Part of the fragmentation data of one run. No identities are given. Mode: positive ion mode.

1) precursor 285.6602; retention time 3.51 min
Mass|relative abundance
86.1034|4019
91.0597|961
92.9948|1376
98.9907|1703
104.1130|10000
125.0051|3274
131.0064|3079
131.0501|961
136.9352|3953
139.0426|939
154.9475|7183
154.9926|1026
162.9533|1201
167.0366|1005
172.9574|8037
173.9265|1506
180.9670|1266
184.0795|6528
190.9655|8823
198.9700|1637
199.9423|1201
205.9235|1026
213.9801|1442
216.9813|3188
228.9815|2074
229.9484|1113
242.0047|1245
277.1575|1092

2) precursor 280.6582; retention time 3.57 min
Mass|relative abundance
81.0775|1379
86.1038|6489
98.9885|1000
102.9317|758
104.1130|9087
105.1154|739
112.9958|1810
118.9258|2157
125.0053|3901
131.0054|2512
136.9361|10000
139.0358|706
149.0191|2394
154.9466|7388
162.9505|1327
167.0268|782
172.9567|8472
180.9622|1720
184.0779|8223
190.9668|9839
198.9723|3716
208.9762|986
210.9714|1445
216.9818|5894
217.9903|825
228.9832|1772
240.1013|953
246.9951|1071

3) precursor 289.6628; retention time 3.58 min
Mass|relative abundance
81.0771|1333
86.1030|8135
91.0605|1794
95.0938|1555
104.1136|10000
112.9954|1145
125.0048|4375
131.0078|2068
136.9372|3367
139.0411|1213
149.0174|1675
153.9983|1282
154.9452|3093
167.0037|1265
172.9561|7334
174.9945|1265
181.0282|1401
184.0782|9194
190.9650|7007
198.9717|1709
199.9392|2375
208.9411|1538
216.9827|3572
231.9337|1316
240.1071|2051
256.0100|1470
256.0283|1282
258.0077|1196

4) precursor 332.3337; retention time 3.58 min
Mass|relative abundance
91.0612|10000
92.0645|289
240.2717|2198
241.2747|305
332.3346|2444

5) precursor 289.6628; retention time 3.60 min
Mass|relative abundance
86.1031|6284
98.9879|1908
102.0980|2952
104.1122|10000
112.9961|1577
118.9276|1884
125.0064|4656
128.9911|1577
131.0099|2213
136.9381|2773
139.0407|1476
143.0094|1807
149.0150|2646
154.9454|5015
167.0286|1628
172.9563|4529
180.9701|1908
184.0781|8145
190.9663|4885
198.9738|3079
199.9422|3867
210.9704|1755
214.9427|2086
216.9829|4453
228.9798|2086
240.1026|3257
256.0293|1553
259.0143|1959

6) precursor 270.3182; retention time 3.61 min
Mass|relative abundance
79.0635|833
81.0762|850
85.1074|1282
86.1079|593
91.0598|465
104.1153|609
118.9233|1475
119.9342|449
125.0077|561
130.9827|529
133.0755|481
136.9365|4856
154.9462|4343
172.9553|3943
174.9902|465
176.9348|801
190.9681|7085
194.0057|481
206.0213|481
207.0592|561
210.9727|881
211.0305|497
227.1171|545
228.9806|481
229.9903|561
253.2215|433
260.1537|577
270.3184|10000

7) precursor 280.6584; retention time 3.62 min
Mass|relative abundance
79.0617|651
81.0766|630
86.1035|4116
98.9899|1124
102.9315|823
104.1134|5986
112.9974|1138
118.9262|1610
125.0055|3179
131.0084|1002
136.9367|8354
139.0370|859
149.0154|780
154.9456|6470
162.9522|988
172.9554|5688
180.9621|1339
184.0773|6201
185.0800|609
190.9659|10000
192.9679|695
198.9706|2162
210.9738|1353
216.9808|2927
217.9891|1060
228.9790|1403
240.1031|902
246.9949|587

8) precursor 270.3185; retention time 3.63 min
Mass|relative abundance
79.0623|985
85.1076|3796
86.1045|4817
104.1159|1423
118.9267|2993
131.9792|1022
136.9353|5220
137.0311|1715
137.0528|2117
141.9657|1313
142.9745|1095
153.0019|949
154.9460|10000
172.9558|8906
174.9626|1022
177.9608|1022
186.0238|1058
190.9688|8687
192.9620|1313
196.9394|876
198.9749|1497
201.0108|1460
216.9829|1132
221.0359|1350
228.9799|1423
231.9826|1022
248.0104|1715
270.3187|7334

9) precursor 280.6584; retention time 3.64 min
Mass|relative abundance
79.0626|908
81.0764|540
86.1034|5029
98.9917|853
102.9337|572
104.1138|4690
112.9970|2177
118.9278|2216
125.0050|3516
131.0067|1112
136.9362|4807
139.0381|423
154.9470|8481
162.9508|1456
172.9558|6743
180.9607|1942
184.0762|5771
190.9664|10000
192.9175|587
198.9722|1715
199.9767|399
208.9761|611
210.9710|611
216.9823|2874
217.9909|439
228.9817|924
240.1053|846
246.9892|744

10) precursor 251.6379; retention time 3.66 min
Mass|relative abundance
79.0621|1514
94.9524|1605
104.0317|1697
110.0677|1101
124.0176|1284
126.0229|1193
132.0629|1193
136.9355|6836
149.0223|1790
154.9492|10000
156.9845|1560
158.0525|1284
164.1116|1376
169.0232|1376
171.9633|1605
172.9339|1467
172.9611|2339
172.9813|1238
175.0535|1652
176.9401|1790
186.9467|1331
190.9687|6421
194.9460|1101
195.9707|1147
201.0446|1147
211.0077|1881
211.9147|1331
235.9353|1238

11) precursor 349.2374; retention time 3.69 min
Mass|relative abundance
77.0460|748
79.0538|914
81.0773|776
86.0994|693
91.0635|803
104.1117|1108
107.0882|665
140.0241|1025
143.0870|720
150.0001|997
162.9510|803
172.9568|1246
174.9863|886
179.1479|1163
181.0312|831
184.0786|886
190.9690|942
210.9734|886
215.0615|914
227.0411|776
227.2029|720
246.9906|776
264.0146|693
267.1367|831
287.9002|748
341.1389|720
346.1606|693
349.2360|10000

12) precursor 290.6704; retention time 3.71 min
Mass|relative abundance
79.0623|2423
81.0759|2268
86.1043|6030
93.0791|1959
102.0952|2062
104.1135|3660
105.0493|3762
105.9872|1855
113.0010|2062
118.9287|3401
119.9334|1959
125.0056|7681
131.0118|2834
136.9400|8867
154.9460|4485
162.9526|4846
172.9551|9741
173.9243|2371
184.0780|10000
190.9666|8042
210.9348|3247
213.0086|2166
216.9836|2319
217.9868|2474
227.9389|1855
240.1030|2166
269.0078|1959
271.9884|2268

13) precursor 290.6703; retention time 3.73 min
Mass|relative abundance
86.1020|4009
88.0428|1498
102.0979|2590
102.9337|2590
104.1116|6680
105.9898|1498
118.9265|3442
120.9841|1943
125.0048|2551
129.0781|2024
131.0035|2106
135.0001|1660
136.9371|6479
154.9457|6152
168.9828|1498
172.9566|8423
184.0763|4373
190.9671|10000
192.9636|4614
198.9740|1498
199.9363|1538
210.9707|1295
216.9800|7690
217.9996|1660
218.9742|1335
240.1041|1903
269.9228|1377
273.0002|1620

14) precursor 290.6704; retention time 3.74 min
Mass|relative abundance
86.1050|5493
98.9855|1254
100.9970|1559
102.0962|1559
102.9740|1932
104.1146|6880
118.9264|2678
121.0722|2203
124.0294|1322
125.0045|1967
131.0078|2238
136.9349|4204
149.0168|1254
154.9460|10000
154.9913|1763
157.0058|2440
165.0123|2034
168.0517|1458
168.0925|1492
172.9584|7627
182.9331|1288
184.0760|2339
188.9534|1220
190.9677|7627
198.9677|2915
208.9813|2678
216.9779|1661
240.1019|1763

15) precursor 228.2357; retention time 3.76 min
Mass|relative abundance
75.0736|263
77.9470|209
81.0773|186
85.0847|163
86.0640|380
88.0829|1378
89.0501|201
89.0835|178
93.0705|163
95.0952|194
97.0713|527
109.1074|178
113.9678|155
118.9451|170
119.9824|410
120.9793|341
126.9743|178
127.0069|170
133.1058|186
136.9387|201
136.9587|263
137.0593|201
137.1391|163
155.0104|170
158.1569|418
163.9709|170
194.0636|163
228.2358|10000

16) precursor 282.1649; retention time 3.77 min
Mass|relative abundance
86.1028|5283
91.0607|881
98.9890|2054
104.1132|6577
105.1217|842
112.9958|1331
118.9251|2778
125.0072|3679
128.9884|959
131.0110|1742
136.9361|5654
140.9304|842
149.0177|1487
154.9469|9160
162.9522|861
172.9587|8140
180.9603|1918
184.0786|7085
190.9676|10000
192.9160|920
192.9620|881
198.9722|1448
210.9724|1996
216.9835|2622
217.9928|1155
228.9837|3013
230.9932|939
240.0987|1194

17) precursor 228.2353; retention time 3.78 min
Mass|relative abundance
81.0757|971
82.0622|382
85.0700|319
86.0674|748
88.0764|876
90.9546|478
91.0568|446
93.0807|334
95.0934|446
97.0711|430
102.0965|1433
105.0528|414
110.9828|319
117.0766|382
117.9809|382
118.9884|350
119.9883|494
122.0746|398
128.9702|653
131.9738|334
143.0364|478
151.0328|398
159.0564|812
193.9166|478
203.9418|446
223.0402|334
224.9298|557
228.2360|10000

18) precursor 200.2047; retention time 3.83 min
Mass|relative abundance
74.9414|767
77.0483|736
82.0601|767
83.0220|675
84.0870|981
88.0819|828
90.9602|706
91.0038|767
97.9743|736
102.9772|583
115.0595|736
117.9535|1043
132.9666|1381
133.9641|889
150.9557|675
152.0638|828
152.9940|767
158.9036|1013
171.0213|889
172.0979|1288
174.9821|1288
175.9754|675
176.9840|1320
178.0240|613
182.1988|583
183.1523|644
195.0004|675
200.2054|10000

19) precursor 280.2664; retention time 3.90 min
Mass|relative abundance
79.0603|1515
81.0765|10000
83.0587|817
83.0920|1274
86.1019|2115
88.0470|793
89.9471|889
91.0577|1562
93.0764|2235
95.0930|5791
100.0817|914
104.1140|2356
109.1061|1106
118.9281|2091
121.1075|914
131.0873|1154
135.1266|817
136.9351|5049
142.9803|793
149.0081|938
154.9456|4712
172.9577|9976
190.9661|6636
198.9404|889
210.9706|914
228.9861|2380
246.9864|938
280.2673|1274

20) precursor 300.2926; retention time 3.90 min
Mass|relative abundance
81.0749|2058
86.1071|2428
88.0473|1276
91.0613|4651
107.0935|1975
115.9760|1276
118.9283|1522
132.9803|1399
134.9841|1399
136.9352|6421
148.1261|1111
153.0823|1564
154.9442|5640
167.0350|1276
172.9530|4363
184.0790|2181
190.9649|10000
192.9568|2140
194.1443|1152
208.9763|1111
210.9907|1399
216.9566|1235
228.9729|1522
246.9846|1934
249.9545|1810
271.1271|1482
281.0684|1276
298.3487|2346

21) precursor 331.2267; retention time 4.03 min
Mass|relative abundance
79.0638|2184
81.0771|1724
86.0997|1111
91.0610|2184
93.0028|1571
95.0921|2338
105.0694|1035
116.9889|2107
130.9881|1456
135.1259|996
141.0755|1073
144.1015|1724
154.9457|2566
165.1259|1724
171.0172|881
175.0746|1265
192.9640|996
207.1085|958
240.2649|2107
261.9507|958
287.2490|920
287.3448|920
299.0364|881
303.1927|1456
311.1939|3411
311.8827|1226
329.2057|2261
331.2246|10000

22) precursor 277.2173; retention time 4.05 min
Mass|relative abundance
79.0623|2007
81.0776|10000
85.0695|906
86.0652|1068
86.0956|971
91.0599|1036
93.0771|4983
95.0540|906
95.0925|7896
97.1106|1974
105.0752|1262
107.0902|1877
109.0681|874
109.1077|2944
114.0992|1294
119.0934|2881
126.0984|906
136.9405|1359
147.1213|1489
156.8927|939
161.1329|1100
163.1513|1068
170.1608|1327
195.1774|906
201.9000|906
245.2347|2622
263.2398|3237
275.2760|1392

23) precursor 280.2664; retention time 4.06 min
Mass|relative abundance
79.0619|2042
81.0772|10000
83.0568|778
83.0928|4841
86.0657|1621
91.0604|1366
93.0747|2108
95.0571|552
95.0924|3662
97.0715|916
97.1076|865
100.0826|1199
105.0498|1562
105.0758|560
107.0915|1068
109.1079|1656
114.0998|662
119.0925|560
121.1073|1388
123.0878|581
123.1197|952
133.1048|668
135.1195|581
149.1393|756
245.2275|581
246.2314|770
263.2390|974
280.2681|1287

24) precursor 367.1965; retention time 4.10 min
Mass|relative abundance
79.0629|2325
84.9647|3914
93.0748|1047
95.0231|1085
97.9731|2712
105.0757|1860
106.9646|1511
109.1061|1240
115.0571|1085
116.9596|1047
121.1061|1279
123.0155|1589
133.9934|1047
141.0273|1705
164.0259|1860
172.9662|2015
173.0525|1047
183.0260|1511
183.0778|1395
188.0366|1163
205.0419|1356
209.0265|1395
250.2282|1318
320.2332|1860
339.2289|1085
341.1840|1124
356.2443|1279
367.1947|10000

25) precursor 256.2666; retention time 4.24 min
Mass|relative abundance
74.9465|637
79.0520|357
79.0630|854
81.0792|1227
83.0928|730
88.0631|544
88.0820|2251
93.0777|1196
97.0499|295
101.0613|435
102.0974|637
111.0838|341
112.0866|357
116.1118|450
116.9717|326
125.1055|264
135.0127|248
151.1555|326
154.1803|575
158.1573|295
169.0139|435
172.1699|637
173.0831|637
175.0182|341
199.0495|419
219.2206|326
238.2289|404
256.2680|10000

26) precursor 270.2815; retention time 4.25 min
Mass|relative abundance
81.0771|464
88.0822|485
94.1149|633
116.9478|295
117.1488|380
122.1025|359
123.0486|654
130.9273|612
137.0537|380
137.9556|612
147.0052|464
148.9165|464
149.0985|401
154.1335|570
171.1155|422
172.9565|464
174.9340|443
175.9150|380
190.0120|548
199.0593|338
199.0995|675
219.2177|464
227.1350|316
254.1433|316
270.2823|10000

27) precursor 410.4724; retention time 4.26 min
Mass|relative abundance
83.0542|925
93.0788|891
95.0931|891
113.0074|3115
121.1077|959
128.0884|959
131.0127|1267
131.0947|1061
157.1010|1061
172.9559|1678
173.0986|891
184.0749|2842
190.9655|1644
208.9381|959
223.1092|1233
243.2960|1165
248.1631|891
250.1750|925
251.0557|959
285.1563|993
297.1794|925
297.9785|1301
319.3387|993
339.2210|2295
357.2319|856
359.2548|1404
359.3031|856
410.4735|10000

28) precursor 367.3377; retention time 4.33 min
Mass|relative abundance
79.0623|5947
81.0767|8691
91.0614|4150
92.0483|1046
93.0779|3071
95.0550|1569
95.0939|5361
105.0762|5557
107.0906|2778
109.1057|1013
117.0709|2778
119.0885|2059
129.0742|2844
131.0892|2354
136.1251|1078
145.1063|6406
147.1223|1896
157.1042|4053
159.1217|7388
168.0067|1438
173.1362|2124
199.1505|1635
234.2469|1144
255.2117|1569
283.2541|1144
339.2359|1960
357.2339|1111
367.3375|10000

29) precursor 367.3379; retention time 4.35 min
Mass|relative abundance
79.0615|2249
80.0682|1473
81.0775|10000
83.0927|1240
84.9650|905
91.0602|5142
92.0643|1292
93.0777|5298
95.0916|4883
105.0773|5557
107.0911|1757
109.1070|4626
117.0762|3359
118.0865|1188
119.0916|2249
129.0816|1215
130.0793|1783
131.0914|3101
133.1038|1628
145.1074|4031
147.1213|2274
159.1203|2507
160.1239|1292
170.9950|956
183.1026|1060
215.1850|930
271.2315|956
339.2252|1033

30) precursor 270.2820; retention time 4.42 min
Mass|relative abundance
116.9717|1542
161.1254|547
169.1745|895
171.0018|846
172.0214|895
172.9959|995
185.1450|1741
190.9285|995
215.9608|1194
231.1247|1294
240.0682|1244
241.0060|1493
270.2806|10000

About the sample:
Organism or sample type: Mus musculus
Instrument: impact
Study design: Mouse ears were infected intradermally with Leishmania major or left uninfected, and tissue from the lesion center and the surrounding edge was collected 8 weeks later. The study asks how infection changes host tissue metabolite profiles, mainly glycerophosphocholines.
Treatment: uninfected control
Time: 8 weeks post-infection
Material: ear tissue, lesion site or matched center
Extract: aqueous (50% methanol)
Dataset: Leishmania major ear infection Apr 2017
